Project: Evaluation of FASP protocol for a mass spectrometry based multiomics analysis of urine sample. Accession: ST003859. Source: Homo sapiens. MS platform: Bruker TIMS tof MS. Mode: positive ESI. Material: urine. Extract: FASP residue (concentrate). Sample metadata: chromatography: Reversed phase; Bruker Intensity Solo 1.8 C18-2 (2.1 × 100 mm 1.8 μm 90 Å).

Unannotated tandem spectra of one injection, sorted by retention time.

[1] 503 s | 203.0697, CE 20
mz  Height
144.0531  100
115.0534  93
128.0608  76
57.0738  73
188.0483  57
143.0491  48
65.0375  44
130.0696  42
157.0524  40
53.0379  39
174.0665  27
148.0860  12
157.9972  11
50.6727  10

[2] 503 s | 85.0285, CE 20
mz  Height
97.7851  100
98.5825  100
112.1852  100
150.0819  100
255.6827  100
301.2113  100
348.8576  100
537.6520  100
593.0950  100
648.3735  100
656.4669  100
832.1735  100
863.1519  100
873.2664  100

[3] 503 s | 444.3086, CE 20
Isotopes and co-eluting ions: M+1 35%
mz  Height
444.3096  100
137.0586  8
371.2812  7
151.0730  6
44.0495  6
271.0590  6
189.0889  6
41.0386  5
95.0858  5
55.0661  5
205.1213  4
197.0818  4
175.0805  4
211.1495  4

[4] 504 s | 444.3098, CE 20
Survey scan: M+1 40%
mz  Height
444.3090  100
271.0586  9
370.2698  7
371.2749  6
221.1539  6
165.0532  5
253.1973  5
249.1104  5
137.0596  5
251.1270  5
249.1258  4
267.1199  4
123.0418  4
143.0850  4

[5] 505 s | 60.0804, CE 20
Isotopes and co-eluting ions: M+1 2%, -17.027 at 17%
mz  Height
46.3090  100

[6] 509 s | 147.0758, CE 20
mz  Height
147.0782  100
56.0503  96
56.8494  19

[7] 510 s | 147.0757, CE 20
mz  Height
51.0228  100
56.0492  80
53.0424  65
55.0533  48
91.0554  48
119.0884  39
84.0432  30
59.5447  17
44.7879  8
78.5906  8
87.3698  8

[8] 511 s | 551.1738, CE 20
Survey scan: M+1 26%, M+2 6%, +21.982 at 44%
mz  Height
219.1006  100
189.0906  16
220.1041  16
174.0665  9
201.0902  6
157.0640  5
131.0843  4
159.0793  4
190.0944  3
237.1117  3

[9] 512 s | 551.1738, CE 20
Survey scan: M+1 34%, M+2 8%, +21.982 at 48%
mz  Height
219.1007  100
189.0898  19
220.1038  10
174.0668  7
201.0902  6
175.0744  5
157.0638  4
159.0799  4

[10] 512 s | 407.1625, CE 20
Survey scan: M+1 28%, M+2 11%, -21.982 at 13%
mz  Height
276.0683  100
407.1608  66
233.1504  48
322.0718  42
141.0190  39
233.0252  36
187.0208  35
208.0440  35
93.0690  32
258.0959  32
151.1103  32
176.0166  31
277.0509  30
41.0395  30

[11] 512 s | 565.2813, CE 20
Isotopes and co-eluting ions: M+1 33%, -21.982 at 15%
mz  Height
389.2486  100
565.2812  76
390.2533  27
389.2300  15
293.1455  13
331.2228  11
170.0608  9
199.0207  5
74.0608  5
267.0756  4
147.0436  4
239.1631  4
133.1019  4
294.1450  4

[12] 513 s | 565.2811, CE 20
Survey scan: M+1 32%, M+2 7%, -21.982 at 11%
mz  Height
389.2500  100
565.2793  60
390.2541  20
294.1505  11
293.1468  8
135.1146  6
245.0915  5
219.1008  4
152.0308  4
563.2437  4
283.0557  3
179.0606  3
131.0340  3
69.0326  3

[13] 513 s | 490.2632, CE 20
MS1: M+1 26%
mz  Height
170.0592  100
171.0623  14
245.0915  11
490.2610  11
314.2310  8
315.2368  3
255.1575  3

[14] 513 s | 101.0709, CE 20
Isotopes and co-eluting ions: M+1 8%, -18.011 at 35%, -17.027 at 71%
mz  Height
51.0235  100
44.0493  60
52.0299  56
50.0269  41
50.0170  39

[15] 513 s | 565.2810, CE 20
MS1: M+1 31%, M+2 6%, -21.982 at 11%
mz  Height
389.2487  100
565.2793  68
390.2544  23
293.1451  12
294.1494  5
81.0690  4
44.0495  4
207.1145  4
289.1760  4
81.8834  3
184.0711  3
145.0624  3
45.0332  3
131.0486  3

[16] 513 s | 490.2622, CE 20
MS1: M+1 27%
mz  Height
170.0594  100
490.2618  13
171.0627  10
245.0908  10
314.2316  7
246.0947  6
85.0280  5
115.0520  5
142.0657  4

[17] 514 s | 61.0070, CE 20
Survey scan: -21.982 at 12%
mz  Height
61.0075  100
51.9937  12

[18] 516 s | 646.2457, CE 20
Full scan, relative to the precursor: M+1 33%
mz  Height
131.0486  100
206.0799  84
132.0508  9
207.0847  7
125.0964  6
103.0539  4
551.0247  3
556.1503  3
229.1182  3
381.1104  3

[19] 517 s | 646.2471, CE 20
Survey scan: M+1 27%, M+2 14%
mz  Height
131.0488  100
206.0799  78
103.0516  11
132.0534  7
151.0742  7
207.0821  5
247.1307  5
207.0992  4
139.0943  3

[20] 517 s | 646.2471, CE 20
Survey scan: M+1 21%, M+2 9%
mz  Height
131.0484  100
206.0797  67
103.0546  14
134.0558  6
639.5544  5
132.0523  5
550.6448  4
167.0534  3
125.0958  3
207.0824  3
228.0604  3
265.1407  3
433.1319  3

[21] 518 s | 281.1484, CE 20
mz  Height
134.0956  100
43.0181  60
211.1437  38
176.1064  38
148.1122  37
253.1528  29
67.0542  29
45.0331  24
175.1225  24
239.1368  23
197.1273  17
84.0801  17
41.0390  17
81.0680  14

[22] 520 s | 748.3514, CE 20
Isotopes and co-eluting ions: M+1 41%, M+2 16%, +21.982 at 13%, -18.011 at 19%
mz  Height
131.0482  100
206.0804  91
132.0521  11
207.0837  5

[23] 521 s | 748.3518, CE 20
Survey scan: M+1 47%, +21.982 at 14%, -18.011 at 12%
mz  Height
131.0486  100
206.0807  84
132.0526  9
207.0845  9
207.1056  8
103.0546  5

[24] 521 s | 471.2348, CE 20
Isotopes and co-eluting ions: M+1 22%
mz  Height
294.1736  100
298.1404  97
295.2025  85
157.0986  72
43.0216  52
277.1954  52
261.1779  51
296.1886  47
471.2383  47
69.0692  45
230.1255  44
288.1642  44
145.0488  42
164.1047  42

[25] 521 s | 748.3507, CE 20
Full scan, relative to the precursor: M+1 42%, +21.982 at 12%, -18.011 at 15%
mz  Height
131.0487  100
206.0806  87
207.0840  12
132.0532  8
103.0539  5
107.0854  4
277.1937  4
704.2784  4
156.0203  4
398.1636  4
242.0664  3
473.1680  3
331.2245  3
303.1736  3

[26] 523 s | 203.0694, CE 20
mz  Height
131.0841  100
174.0663  78
41.0386  74
53.0403  69
69.0703  56
79.0538  54
109.0996  54
103.0532  50
55.0533  47
144.0642  46
40.0262  42
58.0647  42
115.0537  37
128.0621  35

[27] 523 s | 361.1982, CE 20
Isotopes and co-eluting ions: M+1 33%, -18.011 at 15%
mz  Height
85.0293  100
43.0175  97
55.0541  91
361.1992  80
95.0978  79
163.1113  76
163.1495  71
95.0853  60
143.0213  60
43.0291  58
147.1158  58
267.1757  56
41.0390  55
212.1649  55

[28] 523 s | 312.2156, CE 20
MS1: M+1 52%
mz  Height
85.0284  100
312.2154  61
253.1430  29
131.0853  20
60.0811  16
67.0535  15
133.1004  14
151.1114  12
41.0386  11
109.1025  10
69.0701  10
43.0173  10
57.0335  10
73.0285  10

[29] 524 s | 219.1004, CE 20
mz  Height
43.0539  100
174.0678  52
41.0379  37
54.0408  34
81.0705  34
219.0993  32
186.0661  30
157.0640  30
129.0680  29
44.0204  22
53.0390  22
160.0880  22
43.0175  19
145.0616  19

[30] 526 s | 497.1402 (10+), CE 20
mz  Height
321.1086  100
303.1933  86
257.1881  77
285.1842  31
239.1784  24
304.1983  19
322.1128  17
321.2048  16
227.1434  16
258.1928  13
497.1385  12
199.1478  11
117.0686  11
143.0843  11

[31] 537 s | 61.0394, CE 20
mz  Height
51.9950  100
43.0549  73

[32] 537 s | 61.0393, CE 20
mz  Height
54.1911  100

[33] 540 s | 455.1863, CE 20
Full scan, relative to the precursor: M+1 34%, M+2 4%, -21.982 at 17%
mz  Height
278.1753  100
279.1567  47
281.1698  10
149.0609  10
455.1869  9
168.1367  8
167.0701  7
55.0169  7
438.2758  6
279.1753  6
193.0895  5
280.1597  5
117.0684  5
101.0223  5

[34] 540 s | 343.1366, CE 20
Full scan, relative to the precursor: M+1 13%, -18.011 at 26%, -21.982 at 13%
mz  Height
57.0700  100
55.0543  90
167.1073  84
249.1112  70
67.0548  63
209.1309  62
73.0280  60
43.0547  55
71.0854  55
141.0865  55
169.0843  54
41.0387  44
94.0650  42
46.0635  39

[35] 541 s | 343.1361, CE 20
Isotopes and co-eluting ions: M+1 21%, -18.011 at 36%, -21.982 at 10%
mz  Height
139.1136  100
273.1638  92
169.0846  85
60.0801  83
167.1074  78
168.1089  78
149.0959  72
55.0533  68
57.0698  66
57.0325  62
41.0380  56
127.0380  51
67.0558  50
69.0717  50

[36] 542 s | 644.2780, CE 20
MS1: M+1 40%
mz  Height
176.0699  100
180.1017  51
293.1846  32
305.1854  25
352.1001  21
168.1003  18
468.2517  16
342.1510  14
341.1533  13
177.0719  12
161.0470  11
294.1739  10
642.2644  9
181.1019  9

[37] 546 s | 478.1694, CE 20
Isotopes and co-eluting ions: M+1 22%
mz  Height
201.0538  100
302.1389  16
143.0484  14
478.1684  13
171.0451  11
202.0591  11
249.1838  8
303.1393  7
115.0517  7
93.0686  7
157.0980  6
303.2018  6
304.1493  5
304.1987  5

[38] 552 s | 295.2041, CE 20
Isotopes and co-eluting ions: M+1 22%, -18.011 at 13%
mz  Height
295.2023  100
43.0184  73
69.0698  64
195.1168  63
171.1161  59
129.0686  55
175.1094  54
277.1905  53
81.0330  51
121.0983  51
95.0864  49
155.0836  47
165.0699  46
105.0693  46

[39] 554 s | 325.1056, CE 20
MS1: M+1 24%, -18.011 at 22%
mz  Height
289.0865  100
135.0439  87
123.0436  72
203.0831  71
325.1060  63
261.0890  60
278.0871  59
45.0335  57
84.0799  55
197.0582  54
225.0581  52
53.0385  51
202.0777  50
165.0696  47

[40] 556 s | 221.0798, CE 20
mz  Height
77.0393  100
173.0580  95
190.0728  92
55.0541  80
128.0610  78
202.0585  78
175.1471  73
43.0537  69
56.9348  64
121.1006  59
116.0569  56
117.0669  55
195.1134  55
161.0941  53

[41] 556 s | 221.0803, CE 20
mz  Height
43.0183  100
73.0298  37
43.0539  32
53.0384  30
55.0189  30
147.1158  30
179.0158  30
121.0656  28
57.0322  27
119.0834  27
43.0414  26
152.0833  25
155.0475  25
146.1034  24

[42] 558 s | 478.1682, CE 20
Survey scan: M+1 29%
mz  Height
175.0381  100
302.1364  13
478.1682  11
217.0507  6
176.0413  6
107.0483  6
187.0353  5
187.1114  5
304.1532  5
303.1390  5
300.9954  4
203.0725  4
248.0901  4
304.1719  4

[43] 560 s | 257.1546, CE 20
mz  Height
55.0541  100
56.0565  87
81.0691  62
43.0550  46
67.0543  46
60.0798  44
169.1014  43
42.0348  37
45.0344  34
69.0684  32
58.0657  32
53.0390  27
58.9938  27
70.0744  25

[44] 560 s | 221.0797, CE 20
mz  Height
67.0535  100
161.0599  74
161.1280  66
59.0059  63
187.0721  53
115.0547  51
173.0598  51
55.0542  50
41.0382  49
128.0558  49
133.0656  49
192.1022  48
181.0872  47
57.0322  42

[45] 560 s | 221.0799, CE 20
mz  Height
115.0544  100
79.0545  99
55.0177  95
161.0608  92
69.0698  55
43.0547  46
41.0378  39
67.0543  34
129.0680  34
146.0683  34
147.0739  31
163.0734  29
157.0996  28
143.0871  28

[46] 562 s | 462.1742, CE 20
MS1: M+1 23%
mz  Height
288.1582  100
203.0695  53
286.1413  21
137.0591  17
447.2363  13
253.1952  12
271.2039  10
171.0430  7
115.0531  6
175.0750  5
289.1619  5
145.1000  5
287.1447  4
160.0531  4

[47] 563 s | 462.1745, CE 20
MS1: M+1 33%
mz  Height
288.1580  100
203.0695  46
137.0590  24
286.1413  19
447.2357  16
253.1940  11
143.0478  10
175.0748  7
271.2041  7
115.0534  6
160.0502  6
289.1623  5
41.0377  5
188.0460  4

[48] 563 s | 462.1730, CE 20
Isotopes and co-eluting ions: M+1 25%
mz  Height
288.1581  100
203.0695  52
137.0588  23
286.1435  15
447.2365  10
289.1613  8
115.0548  7
161.0584  6
175.0744  6
253.1936  6
287.1443  5
171.0427  5
271.2036  5
188.0453  5

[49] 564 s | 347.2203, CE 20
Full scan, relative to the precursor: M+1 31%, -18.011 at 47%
mz  Height
159.1163  100
347.2224  92
157.1010  72
206.1283  71
128.0618  69
249.1219  67
41.0398  62
329.2113  60
151.0732  55
43.0175  54
67.0540  54
45.0333  53
79.0535  53
149.1337  53

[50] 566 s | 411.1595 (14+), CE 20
mz  Height
235.1292  100
57.0699  33
159.1167  33
43.0175  21
119.0860  21
121.0998  17
55.0228  17
85.0627  17
149.0958  16
111.0428  16
411.1628  16
413.2279  16
273.1620  15
55.0174  15

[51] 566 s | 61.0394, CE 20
mz  Height
44.0122  100

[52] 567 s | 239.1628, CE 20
mz  Height
55.0543  100
71.0860  44
134.1030  28
41.0381  27
53.0563  27
123.0817  25
55.0179  23
105.0553  23
132.0547  22
175.1429  22
221.1584  21
193.0874  20
83.0477  20
105.0689  20

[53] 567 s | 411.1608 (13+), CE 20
mz  Height
237.1473  100
55.0540  45
235.1275  44
199.1682  34
182.1650  33
209.9636  33
191.1398  32
42.0336  31
236.1303  30
155.0864  28
105.0734  27
43.0186  27
145.0988  26
147.1162  25

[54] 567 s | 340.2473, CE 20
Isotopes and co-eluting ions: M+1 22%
mz  Height
60.0805  100
340.2494  93
179.1425  93
85.0281  91
231.0773  69
281.1710  61
237.0545  58
43.0173  56
55.0535  50
57.0832  49
179.1047  49
191.0883  46
144.0573  43
135.0439  40

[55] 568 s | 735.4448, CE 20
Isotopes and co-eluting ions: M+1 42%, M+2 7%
mz  Height
253.1945  100
254.1973  60
429.2254  55
430.2311  48
271.2064  42
272.2133  27
731.4861  26
643.0807  26
168.1012  25
84.0424  23
273.2083  23
327.2478  23
638.2366  23
251.0624  21

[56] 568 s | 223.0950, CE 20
mz  Height
135.2015  100
82.0758  88
181.0844  88
55.0541  79
204.1461  77
143.0818  72
178.1292  72
79.0523  70
166.1345  58
193.1313  54
77.0381  47
91.0537  47
191.0900  33
210.3437  16

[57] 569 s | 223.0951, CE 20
mz  Height
53.0389  100
55.0531  78
43.0567  75
121.0641  70
163.1092  67
79.0567  53
185.1473  52
123.1168  47
41.0458  45
41.0390  44
146.0676  44
149.0938  41
45.0342  40
163.0752  38

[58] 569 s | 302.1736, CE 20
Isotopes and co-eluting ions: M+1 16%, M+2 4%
mz  Height
302.1709  100
43.0175  87
69.0696  75
269.0919  65
95.0865  59
227.1782  57
53.0389  51
86.0688  48
257.0796  46
91.0527  44
81.0690  44
187.1488  44
43.0548  42
175.1111  42

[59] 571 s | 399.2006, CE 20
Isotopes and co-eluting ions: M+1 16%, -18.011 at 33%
mz  Height
85.0299  100
223.1689  96
55.0174  90
149.1312  88
41.0390  84
41.0470  82
81.0702  80
189.1806  80
123.0431  79
175.0720  66
225.1473  65
109.1004  63
205.1598  63
381.1937  63

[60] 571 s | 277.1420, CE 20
mz  Height
165.0905  100
55.0544  40
67.0545  32
55.0193  26
125.0986  25
121.0633  24
149.0960  23
185.1319  23
91.0539  23
158.9751  22
161.0952  22
105.0684  20
232.0946  19
191.1078  18
